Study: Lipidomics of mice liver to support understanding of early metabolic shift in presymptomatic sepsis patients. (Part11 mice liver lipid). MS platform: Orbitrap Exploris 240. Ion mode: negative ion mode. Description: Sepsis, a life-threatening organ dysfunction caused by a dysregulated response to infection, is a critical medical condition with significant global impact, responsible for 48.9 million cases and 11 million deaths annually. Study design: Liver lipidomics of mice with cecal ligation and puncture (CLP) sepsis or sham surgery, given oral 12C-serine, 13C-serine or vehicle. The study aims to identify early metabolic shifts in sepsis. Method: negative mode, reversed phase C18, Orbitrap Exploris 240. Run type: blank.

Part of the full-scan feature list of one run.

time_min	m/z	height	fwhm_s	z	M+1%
9.20	212.911	8.2e4	6	-	-
9.20	200.859	7.7e4	5	-	-
9.22	244.895	7.1e4	40	-	-
9.23	299.866	6.1e4	207	-	-
9.34	700.804	6.3e4	117	-	-
9.41	560.819	6.4e4	15	-	-
9.50	235.926	3.5e5	3	-	-
9.50	249.978	3.2e5	3	-	-
9.50	239.949	2.0e5	3	-	-
9.50	225.897	2.0e5	3	-	-
9.50	225.798	1.0e5	5	-	-
9.50	212.911	9.0e4	3	-	-
9.50	227.895	6.5e4	5	-	-
10.31	239.949	7.7e4	3	-	-
10.31	223.839	6.2e4	9	-	-
10.32	361.889	6.0e4	5	-	-
10.52	628.806	6.0e4	132	-	-
11.15	212.911	7.1e4	3	-	-
11.49	316.887	8.0e4	274	-	-
11.54	361.889	7.9e4	3	-	-
11.54	367.906	6.4e4	3	-	-
11.71	356.923	8.2e4	303	-	-
11.91	362.873	6.0e4	7	-	-
12.48	592.837	5.8e4	102	-	-
12.56	446.846	8.7e4	32	1	23
12.61	554.869	7.4e4	31	-	-
12.70	500.784	2.7e5	5	-	-
12.70	252.927	6.2e4	5	-	-
12.72	249.978	2.5e5	3	1	6
12.72	235.926	2.5e5	4	-	-
12.72	469.781	2.0e5	4	-	-
12.72	660.709	2.0e5	4	-	-
12.72	200.859	1.5e5	3	-	-
12.72	225.897	1.2e5	4	-	-
12.72	352.853	1.2e5	7	-	-
12.72	239.949	1.1e5	5	-	-
12.72	212.911	8.7e4	7	-	-
12.79	248.900	1.6e5	762	-	-
12.89	225.897	1.5e5	3	-	-
12.89	212.911	1.1e5	4	-	-
12.89	239.949	9.2e4	3	-	-
12.89	231.917	8.2e4	3	-	-
12.89	225.798	6.1e4	3	-	-
13.14	504.135	8.5e4	28	-	-
13.18	1170.235	1.5e5	4	1	80
13.18	1169.235	1.2e5	4	-	-
13.18	430.859	9.7e4	123	-	-
13.18	1101.271	6.7e4	3	1	70
13.19	494.106	1.0e5	25	1	35
13.19	465.247	6.2e4	12	-	-
13.22	394.892	6.3e4	20	-	-
13.23	493.242	6.7e5	27	1	29
13.23	299.002	3.4e5	229	1	13
13.23	492.109	1.3e5	22	-	-
13.24	502.137	1.4e5	24	-	-
13.26	616.224	6.5e4	40	-	-
13.30	608.331	1.2e5	33	-	-
13.30	565.281	1.2e5	24	-	-
13.30	492.898	6.4e4	173	-	-
13.31	535.288	7.3e4	22	-	-
13.32	252.997	1.3e5	77	-	-
13.32	498.847	9.7e4	63	-	-
13.35	607.328	2.8e5	36	-	-
13.35	491.359	2.1e5	43	1	39
13.35	609.557	1.1e5	11	1	48
13.36	576.863	1.7e5	386	-	-
13.38	634.822	8.0e4	61	-	-
13.42	566.835	8.5e4	61	-	-
13.42	203.082	7.5e4	34	-	-
13.42	234.912	5.8e4	96	-	-
13.43	626.547	6.9e4	12	1	46
13.45	232.915	1.5e5	190	-	-
13.45	702.809	6.8e4	28	-	-
13.46	310.931	4.1e5	285	-	-
13.46	692.340	6.5e4	3	-	-
13.48	259.934	1.2e5	219	-	-
13.53	203.074	8.3e4	30	-	-
13.60	300.902	1.4e5	247	-	-
13.60	1243.255	1.1e5	3	1	89
13.61	1175.290	8.5e4	3	-	-
13.61	239.060	6.9e4	18	-	-
13.61	1173.288	6.5e4	3	1	59
13.66	327.921	7.6e4	251	-	-
13.74	530.867	7.1e4	148	-	-
13.89	424.911	9.0e4	305	1	18
13.92	644.851	1.1e5	151	-	-
13.93	1317.274	7.3e4	3	1	92
14.11	358.860	5.8e4	98	-	-
14.16	780.825	6.0e4	80	-	-
14.24	679.368	5.8e4	34	1	47
14.25	368.889	1.9e5	299	-	-
14.31	462.880	5.8e4	115	-	-
14.36	712.838	8.0e4	85	-	-
14.57	214.849	5.8e4	26	-	-
14.81	560.886	5.8e4	128	-	-
14.83	609.594	7.2e4	5	-	-
15.01	254.917	8.6e4	193	-	-
15.33	370.886	6.8e4	169	-	-
15.43	378.918	4.3e5	310	1	10
15.49	768.710	6.0e4	8	1	47
